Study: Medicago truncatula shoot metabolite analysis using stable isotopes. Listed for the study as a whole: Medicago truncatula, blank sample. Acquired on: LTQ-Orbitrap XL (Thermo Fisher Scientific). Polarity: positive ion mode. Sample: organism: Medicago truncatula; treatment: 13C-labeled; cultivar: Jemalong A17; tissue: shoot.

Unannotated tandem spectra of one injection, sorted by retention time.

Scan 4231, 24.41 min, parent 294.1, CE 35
SMALL (below 5%): 231.2,159.2,205.1,189.2,230.2,258.1
MEDIUM (5-30%): 247.2,277.2,249.3,188.2,130.1
LARGE (above 30% of base peak): 275.2,276.2,248.1

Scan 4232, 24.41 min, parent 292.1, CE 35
SMALL (below 5%): 188.1,247.2,130.1,229.2,159.1,175.2,256.2,248.2,205.2
MEDIUM (5-30%): 246.2
LARGE (above 30% of base peak): 274.1

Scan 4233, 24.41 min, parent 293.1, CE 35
SMALL (below 5%): 188.1,248.2,130.1,230.2,257.2,249.2,159.2,176.2,205.1
MEDIUM (5-30%): 247.2
LARGE (above 30% of base peak): 275.1

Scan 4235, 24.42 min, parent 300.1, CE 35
SMALL (below 5%): 257.2,239.1,196.1,197.1,137.2,266.2,136.1
MEDIUM (5-30%): 255.2,256.2
LARGE (above 30% of base peak): 284.2

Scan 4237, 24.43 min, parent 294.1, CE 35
SMALL (below 5%): 231.3,230.0,159.2,205.2,257.3,176.1
MEDIUM (5-30%): 247.1,277.2,249.2,130.1,188.0
LARGE (above 30% of base peak): 275.2,276.1,248.2

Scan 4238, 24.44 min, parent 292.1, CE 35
SMALL (below 5%): 188.2,130.1,247.2,229.2,175.1,159.2,205.1,256.3
MEDIUM (5-30%): 246.2
LARGE (above 30% of base peak): 274.2

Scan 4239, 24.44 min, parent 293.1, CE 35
SMALL (below 5%): 188.2,248.2,130.1,230.3,249.3,176.1,257.2,159.1
MEDIUM (5-30%): 247.1
LARGE (above 30% of base peak): 275.1

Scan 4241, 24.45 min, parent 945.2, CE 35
SMALL (below 5%): 926.2,740.2,900.6,913.3,886.5,778.7,898.8,912.0
MEDIUM (5-30%): 271.1,323.2,447.1,499.1,777.0
LARGE (above 30% of base peak): 769.1

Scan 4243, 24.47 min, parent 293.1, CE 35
SMALL (below 5%): 231.2,159.2,229.1,205.2,230.2
MEDIUM (5-30%): 247.2,246.2,188.2,130.1,249.2
LARGE (above 30% of base peak): 275.2,274.2,276.1,248.2

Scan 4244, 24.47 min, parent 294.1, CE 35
SMALL (below 5%): 188.2,130.1,231.1,159.1,258.2
MEDIUM (5-30%): 248.1,249.1
LARGE (above 30% of base peak): 276.1

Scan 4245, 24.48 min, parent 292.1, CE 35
SMALL (below 5%): 247.2,188.1,130.0,229.1,282.8,256.0,205.2,159.1,248.2,175.2
MEDIUM (5-30%): 246.2
LARGE (above 30% of base peak): 274.1

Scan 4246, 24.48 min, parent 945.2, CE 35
SMALL (below 5%): 927.1,623.2,912.3,908.6,919.8,878.3,777.5
MEDIUM (5-30%): 271.2,323.2,926.3,499.1,900.3,447.2
LARGE (above 30% of base peak): 769.2

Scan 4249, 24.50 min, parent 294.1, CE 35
SMALL (below 5%): 231.1,159.1,230.3,283.6,258.1,250.3
MEDIUM (5-30%): 248.2,247.1,277.2,249.2,188.2,130.0
LARGE (above 30% of base peak): 276.2,275.2

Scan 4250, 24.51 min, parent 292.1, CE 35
SMALL (below 5%): 247.1,188.2,282.7,130.0,229.1,283.3,256.2,154.2,248.2,264.2,275.2,250.3
MEDIUM (5-30%): 246.2
LARGE (above 30% of base peak): 274.1

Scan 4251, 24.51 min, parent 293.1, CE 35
SMALL (below 5%): 188.1,248.2,130.0,257.2,249.2,230.1,159.1,154.2,277.0,205.1,153.2
MEDIUM (5-30%): 247.1,283.9
LARGE (above 30% of base peak): 275.2

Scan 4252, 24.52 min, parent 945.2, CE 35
SMALL (below 5%): 777.7,899.3,802.1,913.1,593.3
MEDIUM (5-30%): 926.3,271.1,323.2,447.2,499.1,912.2,911.5,927.1
LARGE (above 30% of base peak): 769.1

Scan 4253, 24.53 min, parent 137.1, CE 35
SMALL (below 5%): 109.1,91.1,108.1,116.0
MEDIUM (5-30%): 95.0,120.0,81.0,118.9
LARGE (above 30% of base peak): 90.0

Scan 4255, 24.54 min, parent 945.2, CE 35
SMALL (below 5%): 927.2,770.1,925.3,899.4,926.1,898.4,623.3,914.5,912.3
MEDIUM (5-30%): 271.2,447.2,323.2,499.2
LARGE (above 30% of base peak): 769.1

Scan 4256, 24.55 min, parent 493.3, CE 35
SMALL (below 5%): 432.4
MEDIUM (5-30%): 476.7,450.3,295.3,448.9,271.2,486.0,451.4,296.2,478.5,294.1,459.4,463.4
LARGE (above 30% of base peak): 477.3

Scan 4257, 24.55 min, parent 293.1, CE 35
SMALL (below 5%): 130.1,248.2,188.2,276.3,249.2,230.3,231.2,257.3,251.3,250.3,263.4
MEDIUM (5-30%): 247.1,284.0
LARGE (above 30% of base peak): 275.1

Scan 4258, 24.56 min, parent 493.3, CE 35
SMALL (below 5%): 296.2,458.3,450.5,448.3,422.4,295.2,431.1,485.6
MEDIUM (5-30%): 449.4,353.2,271.1,297.2,462.2
LARGE (above 30% of base peak): 476.3

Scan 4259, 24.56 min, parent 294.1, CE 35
SMALL (below 5%): 231.0,130.2,285.1,188.2,265.2,277.2,258.2,279.3,252.4,159.1,278.2
MEDIUM (5-30%): 248.1,249.1
LARGE (above 30% of base peak): 276.1

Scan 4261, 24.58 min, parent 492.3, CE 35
MEDIUM (5-30%): 271.2,185.2,186.2,450.4,448.3,184.3,449.3,295.2,458.2,296.2
LARGE (above 30% of base peak): 476.3,475.4,477.3,474.6

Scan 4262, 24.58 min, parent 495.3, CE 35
SMALL (below 5%): 478.1,297.3,459.2,187.3
MEDIUM (5-30%): 450.3,451.5,476.6,295.2,271.2,294.2,479.0,354.2,296.3
LARGE (above 30% of base peak): 477.3

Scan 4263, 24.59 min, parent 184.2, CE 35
MEDIUM (5-30%): 156.2,168.3,128.2,174.3,165.3,169.1,112.1,143.2,152.9,157.2
LARGE (above 30% of base peak): 141.2,126.1,127.1,142.1

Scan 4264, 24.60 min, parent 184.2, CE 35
MEDIUM (5-30%): 175.8,142.1,155.2,111.2,156.2,152.1,157.2
LARGE (above 30% of base peak): 141.1,126.1,140.1,125.1,143.9,167.1,127.1

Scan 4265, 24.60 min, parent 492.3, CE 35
MEDIUM (5-30%): 271.1,448.3,185.3,296.2,272.2,184.2,297.2,426.4,295.2,457.3,484.8,430.5,483.8
LARGE (above 30% of base peak): 475.2

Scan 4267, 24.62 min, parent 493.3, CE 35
MEDIUM (5-30%): 184.1,294.2,205.2,450.4
LARGE (above 30% of base peak): 186.2,477.2,185.2,476.3,204.2,203.2,187.3,478.2,295.1,296.1

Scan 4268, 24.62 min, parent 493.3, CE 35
MEDIUM (5-30%): 203.2,294.2,449.3,295.1,296.3,478.0,297.3,204.2,184.2,293.3,431.0
LARGE (above 30% of base peak): 476.3,185.2,186.2

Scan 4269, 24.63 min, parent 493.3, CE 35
MEDIUM (5-30%): 186.3,296.2,295.1,271.3,297.3,183.2
LARGE (above 30% of base peak): 475.4,185.2,474.8,294.2,203.2,448.5,202.3,184.2

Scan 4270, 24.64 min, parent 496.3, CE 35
MEDIUM (5-30%): 451.3,186.3,205.1,432.3,293.4,479.6,204.2,298.2
LARGE (above 30% of base peak): 478.3,295.1,296.1,297.2,294.2,187.2

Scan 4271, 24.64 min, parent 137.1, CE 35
SMALL (below 5%): 91.1,109.0,116.2
MEDIUM (5-30%): 95.0,120.0,118.9,81.1
LARGE (above 30% of base peak): 90.1

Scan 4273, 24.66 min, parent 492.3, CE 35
MEDIUM (5-30%): 295.2,296.2,294.2,187.2,476.3,183.3,205.2,475.3
LARGE (above 30% of base peak): 185.2,184.3,186.2,203.2,204.2,202.3

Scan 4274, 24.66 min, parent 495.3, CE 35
MEDIUM (5-30%): 203.2,205.2,298.2
LARGE (above 30% of base peak): 295.1,296.1,186.2,294.2,297.1,477.2,204.2,293.3,187.3,450.3,185.2

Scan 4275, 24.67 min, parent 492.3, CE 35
MEDIUM (5-30%): 204.2,298.2
LARGE (above 30% of base peak): 295.2,296.2,294.1,297.1,185.3,184.3,475.5,293.2,203.2,202.1,448.4,186.2

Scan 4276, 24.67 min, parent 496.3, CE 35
MEDIUM (5-30%): 293.2,451.3,478.4,186.3,187.3,298.3,477.4,205.2,292.2,204.3
LARGE (above 30% of base peak): 296.2,295.1,294.2,297.2

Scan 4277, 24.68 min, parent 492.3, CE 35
MEDIUM (5-30%): 183.2,292.3,201.2
LARGE (above 30% of base peak): 296.1,295.1,294.1,297.2,185.1,293.3,202.2,184.2,447.3,203.2,474.4

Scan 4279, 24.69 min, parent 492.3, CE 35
MEDIUM (5-30%): 294.2,187.2,296.2,183.3,205.3,297.2,201.3
LARGE (above 30% of base peak): 185.2,186.2,203.2,184.2,204.2,202.1,295.2

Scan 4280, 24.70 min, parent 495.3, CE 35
MEDIUM (5-30%): 185.3,477.4,187.3,204.2,203.2,450.4,205.3,292.2
LARGE (above 30% of base peak): 295.2,296.2,294.1,297.2,186.2,293.2

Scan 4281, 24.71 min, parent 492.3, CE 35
MEDIUM (5-30%): 475.4,202.2,171.1,298.3
LARGE (above 30% of base peak): 295.1,294.1,296.2,297.2,185.2,184.2,293.2,203.2,186.2,448.4

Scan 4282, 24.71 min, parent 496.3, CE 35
MEDIUM (5-30%): 293.1,478.3,298.1,186.2,451.3,204.2,450.4,187.2,292.2,205.3
LARGE (above 30% of base peak): 295.2,296.2,294.2,297.1

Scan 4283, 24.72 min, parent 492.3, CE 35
MEDIUM (5-30%): 201.1,292.1
LARGE (above 30% of base peak): 296.2,294.2,295.1,183.2,185.2,184.2,293.2,474.4,447.3,297.3,203.2,202.1

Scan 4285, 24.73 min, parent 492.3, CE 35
MEDIUM (5-30%): 295.1,187.3,294.1,296.2,183.2,205.2,297.3,475.3
LARGE (above 30% of base peak): 185.2,186.2,184.3,203.2,204.2,202.2

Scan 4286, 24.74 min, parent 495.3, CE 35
MEDIUM (5-30%): 203.1,450.4,205.2,298.2
LARGE (above 30% of base peak): 295.2,296.2,294.2,297.2,204.1,187.2,186.2,293.2,477.3,185.4

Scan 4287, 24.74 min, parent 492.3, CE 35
LARGE (above 30% of base peak): 296.2,295.2,185.2,475.3,184.2,294.2,203.2,297.1,293.2,186.2,448.4,202.2,292.2,447.4

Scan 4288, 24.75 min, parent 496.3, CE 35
MEDIUM (5-30%): 186.3,293.2,451.4,204.2,205.3,477.5,188.3,298.3
LARGE (above 30% of base peak): 295.2,296.1,294.2,297.2,187.2,478.3

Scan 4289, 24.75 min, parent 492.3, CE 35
LARGE (above 30% of base peak): 183.2,184.3,295.2,185.3,271.1,474.4,294.2,296.2,473.5,201.1,202.1,447.4,297.2,186.3

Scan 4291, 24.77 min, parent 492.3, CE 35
MEDIUM (5-30%): 187.2,475.3,296.1,476.1,294.2,477.3,205.3
LARGE (above 30% of base peak): 185.3,186.3,184.3,203.3,204.2,202.2,295.1

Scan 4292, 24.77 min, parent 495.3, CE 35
MEDIUM (5-30%): 354.2,463.4
LARGE (above 30% of base peak): 477.3,186.2,204.2,295.3,450.3,294.2,296.1,297.1,187.3,205.3,185.2,203.2

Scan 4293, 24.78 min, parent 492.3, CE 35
LARGE (above 30% of base peak): 475.3,185.2,184.2,203.3,186.3,202.2,295.2,294.1,271.2,296.2,447.3,448.4,483.9,272.2

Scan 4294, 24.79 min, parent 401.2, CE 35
MEDIUM (5-30%): 238.2,225.2,368.1,257.1,240.1,256.1,367.1,332.3,385.2,357.3,384.4
LARGE (above 30% of base peak): 350.1,349.1,239.1

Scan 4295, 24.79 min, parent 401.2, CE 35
MEDIUM (5-30%): 239.2,384.3,366.2,224.2,356.2,237.1,370.2,331.2,367.1,257.0
LARGE (above 30% of base peak): 349.1,348.1,357.3,238.1

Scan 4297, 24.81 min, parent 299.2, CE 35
SMALL (below 5%): 255.2,248.3,164.2,292.1
MEDIUM (5-30%): 266.2,284.2,246.3,247.2
LARGE (above 30% of base peak): 265.1,264.2,283.1,282.1

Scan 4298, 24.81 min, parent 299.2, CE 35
SMALL (below 5%): 290.8
MEDIUM (5-30%): 246.2,255.2
LARGE (above 30% of base peak): 264.1,282.1

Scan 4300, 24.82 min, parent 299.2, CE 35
SMALL (below 5%): 290.3,282.5,255.3
MEDIUM (5-30%): 245.2
LARGE (above 30% of base peak): 263.1,281.0

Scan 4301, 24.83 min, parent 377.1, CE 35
SMALL (below 5%): 359.3,335.2,358.4,367.6,331.2,313.1,301.3,298.0
LARGE (above 30% of base peak): 345.2

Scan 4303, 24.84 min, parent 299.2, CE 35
SMALL (below 5%): 255.2,248.2,164.3,163.2,256.3
MEDIUM (5-30%): 266.2,284.2,247.1,246.2
LARGE (above 30% of base peak): 265.1,264.1,283.1,282.1

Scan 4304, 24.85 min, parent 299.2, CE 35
SMALL (below 5%): 283.2,256.1
MEDIUM (5-30%): 255.0,246.2
LARGE (above 30% of base peak): 264.1,282.0

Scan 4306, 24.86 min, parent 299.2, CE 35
SMALL (below 5%): 255.2,253.2,282.2,257.2,270.4
MEDIUM (5-30%): 245.2
LARGE (above 30% of base peak): 263.2,281.1

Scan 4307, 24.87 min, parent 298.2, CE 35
SMALL (below 5%): 288.9,269.3,253.3,255.2,254.3,256.2,281.0,282.2,283.3,241.3,252.4
MEDIUM (5-30%): 244.1
LARGE (above 30% of base peak): 262.2,280.1
